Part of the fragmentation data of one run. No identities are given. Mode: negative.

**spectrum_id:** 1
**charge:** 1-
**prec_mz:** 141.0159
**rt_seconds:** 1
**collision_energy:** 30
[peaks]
141.0191[1000]
114.0086[616]
115.0700[508]

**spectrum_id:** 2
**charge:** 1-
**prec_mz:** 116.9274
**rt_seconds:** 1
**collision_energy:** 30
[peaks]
116.9269[1000]
99.9246[231]

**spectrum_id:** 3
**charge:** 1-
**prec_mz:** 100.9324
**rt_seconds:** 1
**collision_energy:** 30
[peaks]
100.9323[1000]
99.9246[673]
100.9246[267]
100.9029[40]

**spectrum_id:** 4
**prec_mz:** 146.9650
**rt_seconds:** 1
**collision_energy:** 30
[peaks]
73.6887[1000]
70.8648[999]
70.0638[912]

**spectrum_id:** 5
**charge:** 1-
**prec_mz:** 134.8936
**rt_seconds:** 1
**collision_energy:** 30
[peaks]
134.8643[1000]
134.8934[204]

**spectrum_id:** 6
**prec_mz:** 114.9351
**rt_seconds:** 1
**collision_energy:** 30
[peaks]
114.9351[1000]
97.9299[5]

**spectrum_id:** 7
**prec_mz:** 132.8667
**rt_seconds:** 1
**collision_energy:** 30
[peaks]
132.8668[1000]
123.0621[6]

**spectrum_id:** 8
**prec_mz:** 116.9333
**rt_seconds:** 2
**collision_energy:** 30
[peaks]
116.9337[1000]
99.9246[175]
90.0088[29]
70.0178[8]

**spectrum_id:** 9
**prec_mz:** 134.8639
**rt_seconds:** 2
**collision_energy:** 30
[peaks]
134.8643[1000]
82.9261[7]

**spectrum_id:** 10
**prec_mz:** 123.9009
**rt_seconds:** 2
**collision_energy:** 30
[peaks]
123.9010[1000]

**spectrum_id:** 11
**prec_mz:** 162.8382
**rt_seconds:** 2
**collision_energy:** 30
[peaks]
162.8382[1000]
125.8987[18]
127.8964[14]

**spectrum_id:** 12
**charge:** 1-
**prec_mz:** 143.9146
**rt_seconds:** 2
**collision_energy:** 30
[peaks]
99.9246[1000]
143.9147[94]

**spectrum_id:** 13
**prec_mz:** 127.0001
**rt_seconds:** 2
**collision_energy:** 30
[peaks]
93.1819[1000]
102.7891[816]

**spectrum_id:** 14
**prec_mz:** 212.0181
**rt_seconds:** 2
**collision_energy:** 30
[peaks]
148.1122[1000]
146.0965[466]
141.0005[286]
92.0494[269]
136.0428[205]
156.0117[203]
134.0273[51]

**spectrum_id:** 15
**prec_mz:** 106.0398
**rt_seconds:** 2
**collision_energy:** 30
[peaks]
106.0400[1000]
90.0086[50]
76.1355[29]

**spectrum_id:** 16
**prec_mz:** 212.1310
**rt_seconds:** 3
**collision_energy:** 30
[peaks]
148.1122[1000]
146.0965[466]
141.0004[312]
92.0493[292]
136.0426[216]
156.0114[208]
134.0272[56]

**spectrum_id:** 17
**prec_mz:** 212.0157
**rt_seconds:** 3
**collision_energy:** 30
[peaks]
148.1122[1000]
146.0966[447]
141.0005[294]
92.0494[277]
136.0427[232]
156.0117[226]
134.0272[60]

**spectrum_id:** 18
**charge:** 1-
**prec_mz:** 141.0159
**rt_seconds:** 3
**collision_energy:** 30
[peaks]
141.0198[1000]
84.0117[302]
89.6218[258]
93.3089[243]
77.6742[240]
92.7410[237]
95.4883[219]

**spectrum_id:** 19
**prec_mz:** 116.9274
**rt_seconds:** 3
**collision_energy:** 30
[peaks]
116.9261[1000]
99.9246[251]
90.0082[14]

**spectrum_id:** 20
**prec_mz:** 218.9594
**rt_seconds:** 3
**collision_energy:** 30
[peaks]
174.9692[1000]
130.9791[114]

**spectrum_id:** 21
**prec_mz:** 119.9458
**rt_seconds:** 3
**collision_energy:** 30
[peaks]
99.9248[1000]
79.0291[453]

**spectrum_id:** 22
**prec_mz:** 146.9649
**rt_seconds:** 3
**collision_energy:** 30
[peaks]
72.2584[1000]
86.2053[982]
83.1065[975]
108.8743[824]

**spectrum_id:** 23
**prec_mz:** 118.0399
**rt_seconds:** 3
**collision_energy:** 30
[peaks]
118.0397[1000]
100.9248[877]
91.0291[363]
83.0260[86]

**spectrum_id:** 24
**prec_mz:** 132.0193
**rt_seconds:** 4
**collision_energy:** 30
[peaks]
77.0132[1000]
91.0289[539]
96.8810[215]

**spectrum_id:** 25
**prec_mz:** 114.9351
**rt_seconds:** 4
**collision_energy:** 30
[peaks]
114.9351[1000]
97.9303[19]

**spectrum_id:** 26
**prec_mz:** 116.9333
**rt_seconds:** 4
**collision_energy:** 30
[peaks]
99.9246[1000]

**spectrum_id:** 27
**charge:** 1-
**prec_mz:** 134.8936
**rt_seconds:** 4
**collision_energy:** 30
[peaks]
134.8935[1000]
99.9245[24]

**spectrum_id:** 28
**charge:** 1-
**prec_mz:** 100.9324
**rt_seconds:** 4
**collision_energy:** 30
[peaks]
100.9324[1000]
99.9246[766]
100.9247[640]
100.9661[27]

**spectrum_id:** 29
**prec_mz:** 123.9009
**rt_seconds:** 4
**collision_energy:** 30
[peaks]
123.9010[1000]
80.5239[13]
73.2575[13]
87.8243[12]

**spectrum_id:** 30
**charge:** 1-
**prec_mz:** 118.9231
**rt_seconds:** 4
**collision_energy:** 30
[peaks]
118.9233[1000]
101.9231[34]
91.0292[10]
71.0513[6]

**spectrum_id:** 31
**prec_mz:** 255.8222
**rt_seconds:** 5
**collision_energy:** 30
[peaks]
219.8452[1000]

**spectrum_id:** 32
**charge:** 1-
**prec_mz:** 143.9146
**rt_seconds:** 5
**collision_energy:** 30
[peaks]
99.9246[1000]
143.9146[105]

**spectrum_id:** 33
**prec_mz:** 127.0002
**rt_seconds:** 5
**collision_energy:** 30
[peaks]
71.1345[1000]
76.0401[956]
70.7194[937]
84.1349[896]

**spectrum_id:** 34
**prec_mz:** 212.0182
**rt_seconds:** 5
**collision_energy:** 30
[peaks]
148.1122[1000]
146.0965[435]
141.0005[308]
92.0493[244]
156.0116[211]
136.0426[201]
134.0271[60]

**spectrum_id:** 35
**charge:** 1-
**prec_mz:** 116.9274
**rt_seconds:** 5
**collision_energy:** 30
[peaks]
116.9268[1000]
99.9246[244]

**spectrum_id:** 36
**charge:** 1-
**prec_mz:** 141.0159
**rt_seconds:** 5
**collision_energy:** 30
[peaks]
141.0193[1000]
101.5936[222]

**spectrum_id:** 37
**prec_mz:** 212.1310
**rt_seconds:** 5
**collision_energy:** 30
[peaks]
148.1122[1000]
146.0965[440]
92.0493[309]
141.0005[290]
136.0427[222]
156.0115[212]
134.0271[60]

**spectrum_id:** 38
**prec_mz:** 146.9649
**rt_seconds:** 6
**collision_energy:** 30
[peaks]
115.6178[1000]
95.3360[927]

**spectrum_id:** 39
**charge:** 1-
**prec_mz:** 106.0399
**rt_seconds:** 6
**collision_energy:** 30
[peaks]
106.0399[1000]

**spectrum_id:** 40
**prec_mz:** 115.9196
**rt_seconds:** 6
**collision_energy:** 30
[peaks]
115.9195[1000]
99.9246[226]
89.0132[157]
98.0482[25]

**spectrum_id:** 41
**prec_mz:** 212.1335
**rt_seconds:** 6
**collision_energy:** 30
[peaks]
148.1122[1000]
146.0966[486]
141.0004[347]
92.0493[307]
136.0427[238]
156.0116[222]
134.0273[58]

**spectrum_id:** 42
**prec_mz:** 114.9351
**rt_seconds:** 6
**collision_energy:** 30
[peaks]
114.9351[1000]
97.9303[22]

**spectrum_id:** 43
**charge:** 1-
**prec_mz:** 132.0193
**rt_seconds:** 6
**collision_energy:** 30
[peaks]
91.0292[1000]
77.0133[999]
132.0193[886]

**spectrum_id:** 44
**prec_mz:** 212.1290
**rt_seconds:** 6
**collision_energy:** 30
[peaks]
148.1122[1000]
146.0965[438]
141.0005[290]
92.0493[276]
156.0115[187]
136.0427[173]
134.0266[70]

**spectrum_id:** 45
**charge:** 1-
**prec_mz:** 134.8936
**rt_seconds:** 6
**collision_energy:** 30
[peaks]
134.8936[1000]
99.9246[23]

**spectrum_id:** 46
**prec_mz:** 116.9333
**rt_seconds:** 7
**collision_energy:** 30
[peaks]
99.9246[1000]

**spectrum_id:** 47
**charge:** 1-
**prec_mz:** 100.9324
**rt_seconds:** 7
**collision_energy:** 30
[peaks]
100.9324[1000]
99.9246[784]
100.9246[678]

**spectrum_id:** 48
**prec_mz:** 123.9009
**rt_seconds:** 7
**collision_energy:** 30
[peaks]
123.9010[1000]

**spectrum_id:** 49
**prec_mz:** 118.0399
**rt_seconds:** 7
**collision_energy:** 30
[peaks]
100.9247[1000]
118.0400[755]
91.0289[322]

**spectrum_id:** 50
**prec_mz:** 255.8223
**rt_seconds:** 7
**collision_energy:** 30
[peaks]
219.8450[1000]
255.8220[42]

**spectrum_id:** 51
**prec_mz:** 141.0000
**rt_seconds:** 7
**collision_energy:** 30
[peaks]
114.0085[1000]
124.5510[768]
107.4708[707]
76.4327[695]
94.4537[682]
114.5177[678]
93.7832[676]
103.5394[613]
92.4165[595]

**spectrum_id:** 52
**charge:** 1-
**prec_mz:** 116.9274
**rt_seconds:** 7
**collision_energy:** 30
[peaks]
116.9268[1000]
99.9246[247]

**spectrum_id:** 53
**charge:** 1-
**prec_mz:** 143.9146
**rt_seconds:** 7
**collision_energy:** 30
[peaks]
99.9246[1000]
143.9145[103]

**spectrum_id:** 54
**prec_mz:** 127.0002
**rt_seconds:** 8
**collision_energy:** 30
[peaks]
72.4404[1000]
92.6794[731]

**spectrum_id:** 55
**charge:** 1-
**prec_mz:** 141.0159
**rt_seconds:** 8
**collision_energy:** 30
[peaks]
141.0190[1000]
99.6266[560]
84.3833[517]
87.3920[487]

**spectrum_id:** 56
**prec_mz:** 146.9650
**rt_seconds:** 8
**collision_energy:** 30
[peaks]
116.6269[1000]
88.6205[905]
81.8148[866]
115.4525[862]
112.0147[831]

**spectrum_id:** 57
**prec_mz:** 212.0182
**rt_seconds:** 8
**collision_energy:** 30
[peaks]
148.1122[1000]
146.0966[474]
141.0005[322]
92.0493[300]
156.0114[210]
136.0426[209]
134.0271[54]

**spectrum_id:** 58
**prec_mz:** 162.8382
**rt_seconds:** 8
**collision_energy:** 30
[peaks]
162.8383[1000]
125.8989[102]
127.8960[48]
116.9198[17]
118.9231[9]
127.0815[9]
95.0448[8]
142.9728[8]

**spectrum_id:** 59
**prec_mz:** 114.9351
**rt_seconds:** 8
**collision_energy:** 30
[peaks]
114.9350[1000]
97.9300[27]

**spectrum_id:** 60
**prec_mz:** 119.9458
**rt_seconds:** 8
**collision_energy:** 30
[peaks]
99.9242[1000]
90.0744[281]

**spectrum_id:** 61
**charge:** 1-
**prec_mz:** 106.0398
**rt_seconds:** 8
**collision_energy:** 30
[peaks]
106.0399[1000]
102.0681[33]

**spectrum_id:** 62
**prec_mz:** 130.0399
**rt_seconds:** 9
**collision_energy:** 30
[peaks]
130.0399[1000]
89.0132[189]

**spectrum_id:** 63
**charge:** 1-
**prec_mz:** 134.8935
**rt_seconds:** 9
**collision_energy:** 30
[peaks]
134.8936[1000]
99.9246[29]
104.9372[5]

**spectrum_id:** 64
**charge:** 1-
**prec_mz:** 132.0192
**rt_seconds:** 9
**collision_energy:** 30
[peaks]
91.0287[1000]
77.0131[806]
98.8576[443]
83.0633[428]
118.0463[411]

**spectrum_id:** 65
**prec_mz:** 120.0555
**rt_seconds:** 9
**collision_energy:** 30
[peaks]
120.0556[1000]
99.9248[273]

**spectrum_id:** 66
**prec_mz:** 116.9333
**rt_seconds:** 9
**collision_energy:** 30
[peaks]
99.9246[1000]
90.0080[51]

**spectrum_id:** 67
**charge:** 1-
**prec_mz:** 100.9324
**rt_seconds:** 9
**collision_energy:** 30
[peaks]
100.9324[1000]
70.3102[30]

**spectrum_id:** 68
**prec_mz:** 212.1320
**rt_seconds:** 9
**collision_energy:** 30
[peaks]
148.1122[1000]
146.0965[411]
92.0494[264]
141.0004[264]
156.0116[237]
136.0427[205]
134.0265[74]

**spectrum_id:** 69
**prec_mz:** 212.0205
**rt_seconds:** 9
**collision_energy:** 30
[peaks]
148.1122[1000]
146.0966[426]
141.0006[315]
92.0494[276]
136.0427[217]
156.0116[198]

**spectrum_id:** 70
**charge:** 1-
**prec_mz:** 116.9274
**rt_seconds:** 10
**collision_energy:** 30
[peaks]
116.9268[1000]
99.9246[231]
90.0080[12]

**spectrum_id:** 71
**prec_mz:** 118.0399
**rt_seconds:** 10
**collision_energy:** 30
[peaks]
100.9247[1000]
118.0399[979]
91.0288[514]
92.1178[107]

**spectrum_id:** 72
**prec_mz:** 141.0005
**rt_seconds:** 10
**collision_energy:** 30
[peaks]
77.2963[1000]
77.3017[870]
76.2003[812]
100.5080[798]

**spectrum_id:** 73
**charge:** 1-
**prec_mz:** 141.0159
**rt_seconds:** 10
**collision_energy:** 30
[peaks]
141.0195[1000]
141.0450[384]

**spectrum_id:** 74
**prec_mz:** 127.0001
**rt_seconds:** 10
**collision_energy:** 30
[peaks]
84.7860[1000]
75.6652[962]
81.0858[914]

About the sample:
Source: Homo sapiens
Acquired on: Thermo Q Exactive HF hybrid Orbitrap
Study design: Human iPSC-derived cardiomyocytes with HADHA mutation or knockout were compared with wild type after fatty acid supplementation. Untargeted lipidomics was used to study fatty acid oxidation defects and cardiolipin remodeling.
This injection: mass range: lowmz; genotype: wild type; time: 12 days; treatment: fatty acid supplementation; material: iPSC-derived cardiomyocytes; method: reversed phase C18, negative mode
Title: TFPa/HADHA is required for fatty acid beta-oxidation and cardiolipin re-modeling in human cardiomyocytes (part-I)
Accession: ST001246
